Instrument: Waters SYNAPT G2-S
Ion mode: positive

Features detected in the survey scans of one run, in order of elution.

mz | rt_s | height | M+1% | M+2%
105.958 | 60 | 1.5e2 | - | -
282.889 | 61 | 2.8e2 | - | -
248.851 | 61 | 2.3e2 | - | -
418.860 | 61 | 2.0e2 | - | -
225.900 | 61 | 1.7e2 | - | -
275.874 | 61 | 3.5e2 | - | -
150.906 | 61 | 2.3e2 | - | -
408.900 | 61 | 1.9e2 | - | -
350.873 | 61 | 1.6e2 | - | -
486.840 | 61 | 1.5e2 | - | -
294.864 | 61 | 8.8e1 | - | -
356.892 | 62 | 3.0e2 | - | -
229.130 | 65 | 1.4e2 | - | -
107.960 | 65 | 1.0e2 | - | -
140.951 | 65 | 1.4e2 | - | -
302.065 | 65 | 1.4e2 | - | -
227.943 | 65 | 1.7e2 | - | -
482.901 | 65 | 1.6e2 | - | -
208.902 | 65 | 1.1e2 | - | -
236.895 | 65 | 3.6e2 | - | -
634.842 | 65 | 2.0e2 | - | -
292.884 | 65 | 1.8e2 | - | -
207.895 | 65 | 1.8e2 | - | -
106.947 | 65 | 1.4e2 | - | -
307.848 | 66 | 3.8e2 | - | -
566.860 | 66 | 2.9e2 | - | -
498.872 | 66 | 1.9e2 | - | -
353.818 | 66 | 1.2e2 | - | -
696.811 | 66 | 9.8e1 | - | -
304.878 | 67 | 5.1e2 | - | -
492.859 | 67 | 2.1e2 | - | -
172.085 | 67 | 1.8e2 | - | -
498.878 | 67 | 1.7e2 | - | -
197.118 | 67 | 1.2e2 | - | -
413.245 | 67 | 3.0e2 | - | -
308.855 | 67 | 2.1e2 | - | -
242.913 | 67 | 2.1e2 | - | -
218.856 | 67 | 1.6e2 | - | -
98.965 | 68 | 3.0e2 | - | -
140.061 | 68 | 2.4e2 | - | -
285.868 | 68 | 2.2e2 | - | -
234.878 | 68 | 1.7e2 | - | -
140.955 | 68 | 1.6e2 | - | -
309.921 | 68 | 1.3e2 | - | -
124.951 | 68 | 8.3e1 | - | -
240.872 | 68 | 2.9e2 | - | -
184.916 | 68 | 1.6e2 | - | -
256.840 | 68 | 1.4e2 | - | -
145.947 | 69 | 1.2e2 | - | -
120.005 | 70 | 1.9e2 | - | -
279.847 | 70 | 1.4e2 | - | -
181.915 | 70 | 8.5e1 | - | -
241.869 | 71 | 2.7e2 | - | -
171.140 | 72 | 2.5e2 | - | -
251.895 | 72 | 1.8e2 | - | -
114.957 | 72 | 1.2e2 | - | -
212.910 | 72 | 1.2e2 | - | -
197.979 | 72 | 7.5e1 | - | -
179.982 | 73 | 2.2e2 | - | -
209.971 | 73 | 1.6e2 | - | -
171.142 | 74 | 2.3e2 | - | -
175.910 | 74 | 1.5e2 | - | -
133.921 | 74 | 1.3e2 | - | -
268.896 | 75 | 4.9e2 | - | -
219.924 | 75 | 3.5e2 | - | -
134.936 | 75 | 3.1e2 | - | -
78.981 | 75 | 2.4e2 | - | -
175.912 | 75 | 1.6e2 | - | -
218.918 | 77 | 4.7e2 | - | -
98.967 | 77 | 3.3e2 | - | -
166.950 | 77 | 2.6e2 | - | -
142.954 | 77 | 1.5e2 | - | -
155.965 | 77 | 1.3e2 | - | -
230.878 | 78 | 4.2e2 | - | -
184.875 | 78 | 2.6e2 | - | -
136.055 | 78 | 2.6e2 | - | -
138.944 | 78 | 1.8e2 | - | -
295.824 | 78 | 1.4e2 | - | -
140.989 | 78 | 1.2e2 | - | -
191.922 | 78 | 1.1e2 | - | -
110.003 | 78 | 1.0e2 | - | -
328.861 | 78 | 9.9e1 | - | -
281.088 | 79 | 1.4e2 | - | -
201.855 | 79 | 1.4e2 | - | -
101.959 | 79 | 1.3e2 | - | -
141.928 | 79 | 9.9e1 | - | -
128.965 | 79 | 9.9e1 | - | -
412.747 | 79 | 5.3e1 | - | -
208.934 | 80 | 5.2e2 | - | -
236.926 | 80 | 4.1e2 | - | -
213.878 | 80 | 3.0e2 | - | -
223.896 | 80 | 2.7e2 | - | -
149.016 | 80 | 2.2e2 | - | -
150.908 | 80 | 1.3e2 | - | -
246.044 | 80 | 1.1e2 | - | -
299.818 | 80 | 7.1e1 | - | -
258.873 | 81 | 3.4e2 | - | -
156.034 | 81 | 2.4e2 | - | -
151.915 | 81 | 2.3e2 | - | -
192.932 | 81 | 2.0e2 | - | -
